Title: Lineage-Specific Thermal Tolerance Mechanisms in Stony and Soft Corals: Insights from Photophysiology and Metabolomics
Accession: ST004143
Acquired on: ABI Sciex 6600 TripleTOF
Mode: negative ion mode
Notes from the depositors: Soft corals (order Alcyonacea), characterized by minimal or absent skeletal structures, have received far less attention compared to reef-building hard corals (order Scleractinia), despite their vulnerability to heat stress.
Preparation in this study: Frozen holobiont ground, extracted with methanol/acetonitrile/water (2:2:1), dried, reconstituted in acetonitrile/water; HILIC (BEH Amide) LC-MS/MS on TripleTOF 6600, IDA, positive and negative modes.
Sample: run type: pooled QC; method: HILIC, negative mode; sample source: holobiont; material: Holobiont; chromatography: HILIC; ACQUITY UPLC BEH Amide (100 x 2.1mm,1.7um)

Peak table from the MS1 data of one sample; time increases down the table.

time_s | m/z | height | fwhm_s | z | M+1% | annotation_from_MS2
138 | 720.498 | 5.1e5 | 4 | 1 | 48 |
138 | 864.576 | 1.0e5 | 5 | 1 | 53 |
138 | 621.387 | 9.4e4 | 5 | 1 | 33 |
138 | 868.605 | 6.5e4 | 6 | 1 | 47 |
138 | 866.588 | 5.4e4 | 6 | 1 | 55 |
139 | 826.596 | 1.0e6 | 5 | 1 | 50 |
139 | 829.590 | 1.4e5 | 5 | - | - |
139 | 824.583 | 5.5e5 | 4 | 1 | 50 |
139 | 858.610 | 1.1e5 | 5 | 1 | 56 |
139 | 840.576 | 6.1e4 | 3 | 1 | 60 |
139 | 838.564 | 5.2e4 | 3 | 1 | 53 |
140 | 725.530 | 1.1e5 | 5 | 1 | 29 |
140 | 657.497 | 7.7e4 | 13 | 1 | 42 |
140 | 436.282 | 5.8e4 | 15 | 1 | 26 | C21H43NO6P-
140 | 800.575 | 7.8e4 | 5 | 1 | 47 |
140 | 798.562 | 6.9e4 | 5 | 1 | 51 | C44H81NO9P-
140 | 832.593 | 5.8e4 | 4 | 1 | 47 |
141 | 812.547 | 1.3e5 | 3 | 1 | 51 |
141 | 814.558 | 1.0e5 | 4 | 1 | 49 |
141 | 802.591 | 8.8e4 | 3 | 1 | 50 |
141 | 844.604 | 4.5e4 | 5 | 1 | 47 |
141 | 593.355 | 4.4e4 | 5 | 1 | 38 |
142 | 804.606 | 9.2e4 | 5 | 1 | 52 |
142 | 816.572 | 8.3e4 | 4 | 1 | 50 | C44H83NO10P-
142 | 818.588 | 7.4e4 | 4 | 1 | 46 |
143 | 790.561 | 7.0e4 | 4 | 1 | 49 |
146 | 168.033 | 1.3e5 | 8 | 1 | 7 | C4H10NO4S-
146 | 860.601 | 9.0e4 | 3 | 1 | 46 |
148 | 832.570 | 1.4e5 | 3 | 1 | 50 |
148 | 958.562 | 1.1e5 | 10 | 1 | 51 |
148 | 955.542 | 6.1e4 | 9 | 1 | 59 |
148 | 1015.563 | 6.5e4 | 9 | 1 | 64 |
148 | 1045.569 | 4.8e4 | 3 | 1 | 66 |
149 | 466.111 | 5.5e4 | 5 | 1 | 23 |
150 | 1019.563 | 2.1e5 | 5 | 1 | 65 |
151 | 1005.535 | 6.2e4 | 5 | 1 | 62 |
151 | 535.303 | 4.6e4 | 3 | 1 | 24 |
152 | 991.528 | 8.8e5 | 5 | 1 | 57 |
152 | 957.558 | 2.0e5 | 10 | - | - |
152 | 993.536 | 3.3e6 | 5 | 1 | 53 |
